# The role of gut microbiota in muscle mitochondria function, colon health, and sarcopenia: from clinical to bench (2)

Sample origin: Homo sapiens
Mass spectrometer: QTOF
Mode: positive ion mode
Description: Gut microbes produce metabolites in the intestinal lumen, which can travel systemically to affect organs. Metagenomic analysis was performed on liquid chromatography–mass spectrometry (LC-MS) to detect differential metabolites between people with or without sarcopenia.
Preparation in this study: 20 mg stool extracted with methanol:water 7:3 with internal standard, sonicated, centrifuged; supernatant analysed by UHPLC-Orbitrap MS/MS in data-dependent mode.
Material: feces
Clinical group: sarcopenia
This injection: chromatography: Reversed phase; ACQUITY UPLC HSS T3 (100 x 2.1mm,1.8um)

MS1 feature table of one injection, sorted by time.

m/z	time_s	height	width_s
233.1	116	1.2e3	4
317.2	116	6.6e2	10
398.1	116	6.2e2	3
293.1	116	6.1e2	4
101.0	116	4.0e2	26
180.1	117	1.1e3	3
84.1	117	8.3e2	8
94.1	117	5.6e2	11
780.3	117	4.6e2	7
214.1	117	4.5e2	2
312.2	117	4.1e2	5
338.2	117	3.9e2	4
104.1	117	3.7e2	8
263.0	117	2.7e2	7
198.0	117	1.2e3	3
274.2	117	8.0e2	2
141.0	117	6.8e2	3
134.1	117	6.4e2	4
200.0	117	3.8e2	43
82.0	117	3.3e2	2
282.2	118	2.0e3	3
122.1	118	1.7e3	4
187.1	118	1.3e3	64
113.0	118	1.2e3	4
567.3	118	1.0e3	3
390.7	118	5.8e2	6
69.5	118	4.8e2	7
144.1	118	4.8e2	2
222.1	118	4.2e2	6
296.1	118	2.9e2	5
165.1	118	8.3e2	10
247.1	118	4.3e2	3
200.1	118	4.3e2	4
184.1	119	1.3e3	3
311.1	119	6.8e2	3
169.1	119	6.0e2	7
269.2	119	5.4e2	3
247.1	119	4.3e2	15
391.2	119	3.5e2	5
311.1	119	6.7e2	3
116.1	119	6.4e2	13
140.1	119	6.1e2	4
201.1	119	4.4e2	6
191.0	119	4.2e2	19
251.1	119	4.1e2	5
234.1	119	4.0e2	3
194.1	119	4.0e2	2
268.1	119	3.7e2	3
456.1	119	3.3e2	2
225.1	119	3.2e2	4
211.1	120	1.1e3	4
70.1	120	1.1e3	17
335.1	120	4.2e2	3
244.1	120	3.9e2	4
239.1	120	2.7e2	3
279.1	120	1.3e3	4
284.2	120	1.0e3	3
410.1	120	1.0e3	4
159.1	120	9.3e2	4
142.1	120	8.1e2	3
253.1	120	7.6e2	3
281.1	120	6.9e2	3
123.0	120	4.8e2	66
57.0	120	4.5e2	14
111.0	120	3.2e2	10
448.2	121	1.5e3	5
227.1	121	9.7e2	3
118.1	121	7.1e2	4
310.2	121	6.7e2	2
207.1	121	6.0e2	3
142.1	121	5.5e2	5
254.2	121	4.4e2	2
285.1	121	4.1e2	3
81.1	121	3.3e2	8
171.0	121	2.0e3	4
277.2	121	1.7e3	2
101.1	121	1.3e3	2
156.1	121	7.4e2	3
246.0	121	6.6e2	5
125.0	121	5.2e2	10
212.0	121	5.0e2	5
347.2	121	4.8e2	13
177.0	121	4.3e2	4
185.1	121	3.5e2	4
332.2	122	5.2e2	3
153.0	122	4.0e2	6
451.2	122	3.7e2	4
127.1	122	3.2e2	3
215.1	122	2.9e2	3
223.1	122	9.4e2	4
261.1	122	7.7e2	2
332.2	122	7.1e2	4
375.2	122	6.8e2	3
359.3	122	6.7e2	4
223.1	122	4.8e2	7
393.2	122	3.9e2	2
95.1	122	3.8e2	6
128.1	122	3.3e2	2
258.1	123	1.5e3	3
84.1	123	1.2e3	5
202.1	123	1.0e3	2
146.1	123	1.0e3	6
90.1	123	8.5e2	2
196.1	123	6.7e2	2
349.2	123	4.4e2	2
104.1	123	3.2e2	4
331.2	123	3.1e2	3
349.2	123	3.0e2	3
288.2	123	3.0e2	3
273.2	123	7.7e2	4
391.2	123	5.0e2	6
81.0	124	6.9e2	6
176.1	124	4.0e2	3
320.2	124	3.1e2	3
292.2	124	2.1e3	4
145.2	124	5.6e2	5
94.1	124	5.4e2	11
567.3	124	3.2e2	2
281.2	125	1.9e3	3
269.2	125	1.4e3	4
196.1	125	7.9e2	3
209.1	125	6.9e2	9
289.9	125	5.4e2	65
348.2	125	4.9e2	3
439.0	125	4.1e2	3
263.0	125	3.9e2	20
337.0	125	3.0e2	3
146.2	125	2.9e2	3
321.0	125	2.6e2	2
257.0	126	1.7e3	22
376.0	126	1.5e3	5
147.0	126	6.7e2	11
436.0	126	4.9e2	3
113.0	126	2.1e3	8
138.0	126	1.3e3	7
172.0	126	6.8e2	5
345.2	126	6.6e2	5
273.0	126	4.3e2	36
80.0	126	3.7e2	4
181.0	127	1.7e3	73
218.1	127	1.4e3	4
306.2	127	4.9e2	3
312.2	127	1.1e3	4
302.2	127	5.3e2	4
555.1	127	4.5e2	2
290.2	127	3.5e2	3
239.2	128	3.8e2	9
239.1	128	3.5e2	2
132.0	129	1.1e3	38
352.1	129	1.0e3	3
218.2	129	7.2e2	3
141.0	129	6.7e2	6
91.0	129	4.7e2	21
282.2	129	3.3e2	2
57.0	129	2.2e2	4
406.2	130	1.7e3	3
206.1	130	7.6e2	4
84.1	130	6.2e2	3
375.2	130	4.4e2	7
253.2	130	1.8e3	3
165.1	130	1.1e3	4
348.2	130	4.4e2	3
72.1	131	2.2e3	6
71.1	131	1.5e3	2
156.1	131	1.3e3	3
223.1	131	8.7e2	3
331.2	131	7.1e2	6
244.1	131	5.8e2	7
332.0	131	5.7e2	35
112.0	131	5.6e2	15
410.1	131	5.4e2	9
318.2	131	5.1e2	2
240.1	131	4.1e2	2
304.2	132	9.1e2	4
116.1	132	7.6e2	3
84.1	132	4.9e2	2
280.1	132	3.3e2	5
101.0	132	3.1e2	4
404.7	132	4.3e2	4
318.2	132	4.3e2	7
129.0	132	3.1e2	7
118.1	132	3.1e2	3
284.2	133	1.9e3	3
230.1	133	8.2e2	5
160.1	133	6.1e2	11
389.2	133	4.6e2	7
240.1	133	3.7e2	7
255.1	133	2.2e3	3
175.1	133	1.2e3	3
277.1	133	9.1e2	3
148.1	133	9.1e2	3
274.2	133	7.9e2	5
302.2	133	6.5e2	3
194.0	133	3.7e2	5
129.1	133	3.7e2	4
208.1	133	3.5e2	3
254.2	134	2.2e3	2
141.0	134	6.7e2	15
219.1	134	4.6e2	8
239.2	134	1.2e3	4
